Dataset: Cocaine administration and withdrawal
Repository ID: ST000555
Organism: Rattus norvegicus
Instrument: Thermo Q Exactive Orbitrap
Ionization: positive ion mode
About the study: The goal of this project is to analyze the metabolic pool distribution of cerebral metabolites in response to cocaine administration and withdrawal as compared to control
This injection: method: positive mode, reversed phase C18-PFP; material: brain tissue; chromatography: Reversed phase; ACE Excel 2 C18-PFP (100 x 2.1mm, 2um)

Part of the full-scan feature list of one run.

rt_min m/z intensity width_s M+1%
4.78 204.4 4.1e4 12 -
4.78 94.5 4.0e4 6 -
4.78 409.3 3.0e4 4 -
4.78 205.3 2.9e4 4 -
4.78 86.5 2.8e4 2 -
4.80 872.9 6.1e4 2 -
4.80 800.6 4.7e4 3 -
4.82 854.6 1.1e5 3 -
4.82 991.6 1.1e5 1 -
4.82 886.1 1.0e5 3 -
4.82 990.2 1.0e5 2 -
4.82 841.7 9.2e4 3 -
4.82 860.8 8.8e4 4 -
4.82 922.1 6.4e4 5 -
4.82 952.5 5.4e4 4 -
4.82 955.1 5.1e4 6 -
4.82 866.3 5.0e4 3 -
4.82 905.9 4.7e4 5 -
4.82 680.1 3.7e4 3 -
4.82 895.6 1.2e5 4 -
4.82 941.2 1.1e5 3 -
4.82 908.7 1.1e5 3 -
4.82 833.0 1.0e5 2 -
4.82 975.4 9.4e4 3 -
4.82 890.6 9.2e4 1 -
4.82 892.9 8.7e4 1 -
4.82 885.4 4.1e4 4 -
4.82 912.9 3.8e4 2 -
4.82 863.8 3.6e4 3 -
4.82 792.0 2.8e4 2 -
4.83 977.2 1.2e5 2 -
4.83 880.9 1.1e5 2 -
4.83 942.3 1.1e5 3 -
4.83 988.1 1.0e5 4 92
4.83 917.2 8.7e4 2 -
4.83 887.6 7.7e4 2 -
4.83 915.7 7.4e4 3 -
4.83 951.1 6.4e4 5 -
4.83 879.3 6.4e4 3 -
4.83 949.0 4.0e4 3 -
4.84 918.3 8.7e4 3 -
4.84 954.3 5.8e4 3 -
4.84 958.1 5.4e4 5 -
4.84 218.3 3.6e4 4 -
4.85 882.3 9.1e4 5 -
4.85 921.2 7.7e4 4 -
4.85 889.0 4.6e4 1 -
4.86 874.7 1.2e5 1 9
4.86 969.5 1.1e5 4 -
4.86 934.8 1.1e5 2 81
4.86 879.9 7.5e4 5 -
4.86 869.2 7.5e4 3 -
4.86 907.2 6.0e4 4 -
4.86 855.1 4.9e4 4 -
4.86 737.3 4.5e4 2 -
4.86 950.3 4.4e4 3 -
4.86 864.8 4.0e4 5 -
4.86 497.9 2.8e4 2 48
4.86 214.5 2.7e4 3 -
4.86 186.3 1.2e5 2 -
4.86 855.7 8.6e4 4 -
4.86 930.9 7.8e4 4 -
4.86 829.0 6.6e4 3 -
4.86 829.8 6.0e4 2 -
4.86 814.3 4.8e4 3 -
4.86 823.3 4.5e4 4 -
4.86 206.2 3.8e4 3 -
4.86 698.6 3.2e4 4 -
4.87 938.0 1.1e5 2 -
4.87 902.6 8.8e4 2 -
4.87 784.2 7.1e4 2 -
4.87 831.6 6.2e4 3 -
4.87 884.4 4.7e4 3 -
4.88 789.5 5.1e4 4 -
4.88 781.0 5.0e4 5 -
4.88 824.8 4.0e4 2 -
4.88 866.2 3.2e4 3 -
4.88 764.3 2.9e4 3 -
4.89 915.7 8.8e4 1 -
4.89 984.2 6.8e4 2 -
4.89 889.9 4.6e4 4 -
4.89 822.0 3.8e4 1 -
4.89 845.3 3.2e4 4 -
4.89 944.7 8.1e4 7 -
4.89 265.0 6.3e4 3 -
4.89 262.9 5.4e4 4 -
4.89 97.9 5.2e4 14 -
4.89 294.0 4.8e4 4 -
4.89 788.9 3.8e4 3 -
4.89 925.6 3.7e4 4 -
4.89 86.6 3.6e4 8 -
4.89 408.6 2.9e4 4 -
4.89 183.2 2.8e4 23 -
4.89 219.9 2.8e4 5 -
4.90 376.1 8.2e4 2 -
4.90 253.1 7.5e4 3 -
4.90 827.9 6.9e4 3 -
4.90 404.5 5.1e4 2 -
4.90 364.9 4.3e4 1 -
4.90 406.1 4.2e4 4 -
4.90 377.0 4.2e4 4 -
4.90 919.5 4.1e4 3 -
4.90 293.4 4.1e4 4 -
4.90 933.1 3.9e4 2 -
4.90 901.4 3.9e4 2 -
4.90 390.6 3.8e4 3 -
4.90 278.9 3.4e4 6 -
4.90 296.2 3.0e4 5 -
4.91 405.3 6.8e4 2 -
4.91 873.9 5.7e4 4 -
4.91 970.7 5.2e4 2 50
4.91 792.2 4.7e4 2 -
4.91 407.8 4.5e4 2 -
4.91 992.5 4.0e4 3 -
4.91 907.8 3.6e4 4 -
4.91 787.3 3.6e4 3 -
4.91 267.1 3.5e4 3 -
4.91 406.6 3.5e4 2 -
4.91 409.1 3.3e4 3 -
4.91 177.0 3.1e4 3 -
4.91 292.3 2.7e4 3 -
4.92 850.2 5.7e4 3 -
4.92 985.7 4.8e4 2 -
4.92 270.1 3.7e4 3 -
4.92 405.0 3.6e4 4 -
4.92 999.8 7.3e4 4 -
4.92 882.0 6.2e4 3 -
4.92 921.6 4.1e4 4 -
4.92 799.8 3.8e4 5 81
4.92 880.0 3.0e4 3 -
4.92 94.5 2.9e4 8 -
4.92 223.4 2.7e4 3 -
4.93 200.3 6.0e4 4 -
4.93 765.0 2.7e4 5 -
4.94 505.8 3.1e4 3 -
4.95 914.7 5.4e4 3 -
4.95 839.7 3.3e4 4 -
4.96 179.2 9.1e4 3 -
4.96 959.7 4.6e4 2 -
4.96 505.5 4.4e4 4 -
4.97 473.5 1.0e5 2 22
4.97 451.1 5.5e4 3 -
4.97 973.9 3.3e4 4 -
4.98 467.4 4.2e4 1 -
4.98 246.2 3.7e4 3 -
4.98 498.3 2.7e4 3 -
4.99 95.6 1.0e5 6 -
5.00 195.9 1.0e5 25 -
5.00 187.0 6.0e4 19 -
5.01 200.6 9.0e4 6 -
5.01 215.2 4.1e4 3 -
5.01 232.1 3.7e4 4 -
5.01 326.4 6.3e4 2 34
5.01 151.2 3.5e4 24 -
5.02 300.2 7.5e4 3 -
5.02 258.0 3.5e4 3 -
5.02 241.0 3.1e4 3 -
5.02 288.0 3.0e4 3 -
5.02 282.4 2.8e4 9 -
5.03 195.1 8.3e4 3 -
5.03 299.4 5.1e4 2 -
5.03 194.2 3.7e4 9 -
5.03 248.1 3.8e4 3 -
5.04 330.1 1.1e5 2 37
5.04 335.2 8.6e4 3 25
5.04 271.2 5.5e4 4 -
5.04 233.2 2.9e4 8 -
5.04 528.7 2.9e4 4 -
5.04 447.0 2.8e4 2 -
5.05 234.0 9.4e4 3 -
5.05 217.0 8.6e4 4 -
5.05 239.2 5.3e4 3 -
5.05 563.4 4.7e4 2 30
5.05 329.3 4.7e4 7 -
5.05 533.4 2.9e4 3 -
5.05 351.3 2.8e4 2 -
5.06 145.2 1.1e5 20 -
5.06 391.2 7.3e4 3 -
5.06 389.2 6.4e4 2 36
5.06 373.2 4.3e4 3 -
5.06 144.4 3.5e4 4 -
5.06 333.9 7.2e4 2 -
5.07 284.0 7.2e4 2 -
5.07 285.2 3.5e4 4 -
5.08 519.6 7.1e4 5 39
5.08 520.3 4.3e4 4 54
5.08 268.3 2.9e4 10 -
5.08 454.1 2.9e4 5 -
5.08 400.4 5.3e4 3 -
5.08 267.2 4.7e4 4 -
5.08 401.4 2.9e4 2 -
5.09 347.2 6.4e4 3 -
5.09 545.5 5.7e4 2 -
5.09 202.0 4.3e4 27 -
5.09 341.3 4.1e4 3 -
5.09 539.2 4.0e4 3 -
5.09 525.4 3.7e4 4 52
5.09 546.6 3.7e4 3 42
5.09 326.2 3.6e4 4 -
5.09 503.3 2.9e4 5 -
5.09 523.3 2.9e4 6 -
5.10 570.2 7.1e4 2 45
5.10 426.4 6.6e4 2 -
5.10 305.4 4.4e4 2 -
5.10 216.2 4.3e4 4 -
5.10 296.2 3.8e4 4 -
5.10 249.2 3.2e4 4 -
5.10 133.2 3.1e4 26 -
5.10 888.1 2.7e4 2 -
5.11 196.8 1.2e5 17 -
5.11 283.1 1.2e5 2 -
5.11 229.2 1.2e5 3 26
5.11 163.1 3.5e4 26 -
5.11 388.2 2.8e4 4 -
5.11 168.2 2.7e4 17 -
5.12 228.3 5.0e4 2 -
5.12 251.2 4.6e4 3 -
5.12 276.1 3.6e4 4 -
5.12 259.2 3.3e4 5 -
5.12 244.1 7.2e4 4 -
5.12 105.1 6.2e4 23 -
5.12 95.4 5.7e4 17 -
5.12 265.2 5.3e4 4 -
5.12 243.1 5.1e4 4 -
5.12 621.6 4.2e4 2 -
5.12 256.3 3.3e4 11 -
5.12 591.3 3.3e4 4 51
5.12 616.4 3.0e4 3 -
5.12 328.2 2.8e4 4 -
5.13 225.1 5.5e4 3 -
5.13 275.1 2.8e4 9 -
5.13 569.5 2.7e4 8 -
5.14 359.3 8.9e4 2 -
5.14 354.3 8.8e4 2 39
5.14 647.1 8.3e4 2 35
5.14 382.9 7.3e4 3 -
5.14 455.4 4.3e4 2 32
5.14 428.4 3.7e4 3 -
5.14 236.2 3.6e4 5 -
5.14 327.2 3.4e4 5 -
5.14 669.3 3.4e4 3 57
5.14 595.3 3.3e4 2 -
5.14 227.2 3.2e4 16 -
5.14 344.1 3.0e4 5 -
5.14 668.7 4.6e4 3 -
5.14 322.4 4.2e4 2 -
5.14 377.3 3.7e4 3 -
5.14 575.4 3.0e4 6 -
5.14 570.9 2.9e4 2 -
5.15 345.3 3.5e4 4 -
5.15 387.3 2.7e4 6 -
5.16 331.4 7.1e4 2 -
5.16 297.2 5.9e4 3 -
5.16 320.0 5.6e4 3 -
5.16 466.2 4.6e4 3 -
5.16 574.3 4.0e4 3 -
5.16 235.2 6.6e4 3 -
5.16 650.6 3.4e4 3 -
5.16 277.1 3.0e4 6 -
5.17 200.2 6.2e4 9 -
5.17 533.3 3.8e4 6 -
5.17 294.0 3.4e4 3 -
5.17 231.2 3.3e4 12 -
5.17 221.2 2.7e4 10 -
5.18 642.3 6.3e4 2 64
5.18 341.9 6.2e4 2 -
5.18 533.6 5.5e4 3 -
5.18 617.6 3.6e4 3 55
5.18 641.7 3.4e4 3 -
5.18 431.3 3.4e4 4 -
5.18 679.6 3.1e4 3 65
5.18 674.3 2.9e4 3 47
5.18 647.6 2.8e4 3 54
5.18 441.0 2.7e4 5 -
5.19 298.1 5.4e4 5 -
5.19 223.2 3.6e4 15 -
5.19 534.2 2.7e4 4 -
5.19 281.2 4.1e4 6 -
5.19 598.1 3.0e4 4 -
5.19 213.1 2.8e4 20 -
5.21 319.3 4.1e4 3 -
5.21 365.3 3.7e4 2 39
5.21 590.2 3.4e4 3 -
5.21 599.3 2.8e4 7 -
5.21 284.1 1.0e5 2 -
5.21 314.1 8.0e4 2 -
5.22 420.1 5.6e4 3 -
5.22 182.1 5.1e4 26 -
5.22 262.1 3.8e4 11 -
5.22 732.4 2.9e4 2 -
5.22 477.8 2.7e4 2 -
5.23 289.1 9.0e4 3 -
5.23 392.3 4.3e4 3 -
5.23 429.3 3.9e4 3 -
5.23 268.2 3.7e4 5 -
5.23 422.2 3.6e4 4 -
5.23 460.4 2.7e4 7 -
5.23 313.1 1.2e5 3 -
5.23 301.3 1.1e5 3 -
5.23 461.3 1.0e5 2 46
5.23 450.0 9.6e4 2 -
5.23 463.3 9.2e4 2 -
5.23 478.2 5.0e4 2 -
5.23 445.3 5.0e4 3 46
5.23 419.4 3.8e4 2 -
5.23 423.2 3.7e4 2 -
5.23 465.3 3.6e4 3 -
5.23 406.1 3.0e4 4 -
5.24 425.3 3.1e4 3 -
5.24 367.3 3.1e4 10 -
5.24 421.2 2.9e4 7 -
5.25 645.9 3.3e4 3 62
5.26 339.3 1.1e5 2 -
5.26 272.1 7.7e4 2 -
5.26 271.4 5.6e4 3 -
5.26 646.4 4.0e4 4 -
5.26 191.2 3.2e4 17 -
5.26 149.1 2.7e4 8 -
5.27 538.3 3.0e4 3 -
5.27 795.5 2.9e4 3 -
5.27 611.3 2.7e4 6 62
5.28 200.9 1.1e5 17 -
5.29 522.7 5.2e4 3 49
5.29 340.2 4.9e4 3 -
5.29 164.3 4.6e4 8 -
5.29 345.3 4.6e4 3 -
5.29 268.5 3.5e4 6 -
5.29 402.2 3.3e4 3 -
5.29 526.4 3.0e4 5 43
5.29 346.1 3.0e4 5 -
5.29 358.3 2.9e4 7 -
5.29 615.2 2.9e4 3 61
5.30 269.0 4.6e4 5 -
5.30 166.1 4.0e4 26 -
5.30 619.6 3.8e4 3 -
5.30 264.1 3.7e4 3 -
5.30 689.4 3.5e4 12 -
5.30 691.5 3.3e4 3 38
5.30 308.2 3.1e4 4 -
5.30 359.2 2.9e4 5 -
5.30 390.1 2.8e4 5 -
5.30 577.4 2.8e4 8 -
5.30 528.3 2.7e4 5 -
5.30 296.3 2.7e4 4 -
5.30 489.4 2.7e4 11 -
5.31 180.2 1.1e5 16 -
5.31 101.2 1.1e5 17 -
5.31 167.1 7.4e4 8 -
5.31 371.5 4.4e4 3 -
5.31 274.2 3.6e4 7 -
5.31 667.7 3.6e4 5 -
5.31 401.3 3.6e4 6 -
5.31 119.1 3.5e4 17 -
5.31 903.8 3.1e4 12 74
5.31 220.1 3.0e4 8 -
5.31 443.5 2.9e4 3 -
5.31 448.2 2.9e4 8 -
5.31 484.4 2.8e4 3 -
5.31 275.0 2.7e4 3 -
5.31 622.5 2.7e4 4 -
5.31 198.2 9.6e4 8 -
5.31 638.3 6.3e4 6 -
5.31 160.3 4.9e4 11 -
5.31 295.2 4.9e4 5 -
5.31 273.2 4.8e4 7 -
5.31 293.2 3.9e4 5 -
5.31 371.2 3.8e4 8 -
5.31 207.2 3.4e4 3 -
5.31 428.1 3.0e4 4 -
5.31 352.2 2.9e4 4 -
5.32 257.0 4.9e4 19 -
5.32 252.2 4.7e4 2 -
5.32 718.1 3.5e4 3 -
5.32 666.3 2.7e4 3 -
5.33 550.8 8.3e4 2 45
5.33 304.1 6.0e4 3 -
5.33 357.3 3.8e4 5 -
5.33 309.3 3.8e4 5 -
5.33 315.2 2.7e4 5 -
5.34 532.4 5.1e4 3 -
5.34 405.4 4.9e4 2 -
5.34 444.2 4.5e4 5 -
5.34 620.4 4.1e4 3 -
5.34 641.8 3.8e4 2 -
5.34 312.3 3.7e4 4 -
5.34 287.2 3.3e4 12 -
5.34 356.3 3.2e4 4 -
5.34 400.3 3.0e4 5 -
5.35 488.3 3.2e4 2 -
5.35 542.3 1.1e5 2 54
5.35 464.3 5.9e4 4 39
5.35 550.3 5.3e4 2 55
5.35 562.4 2.7e4 3 -
5.36 535.4 1.1e5 3 -
5.36 534.2 8.8e4 3 -
5.36 246.2 5.4e4 3 -
5.36 471.4 4.6e4 2 -
5.36 491.5 3.7e4 3 -
5.36 439.5 3.5e4 3 -
5.37 244.2 1.2e5 3 -
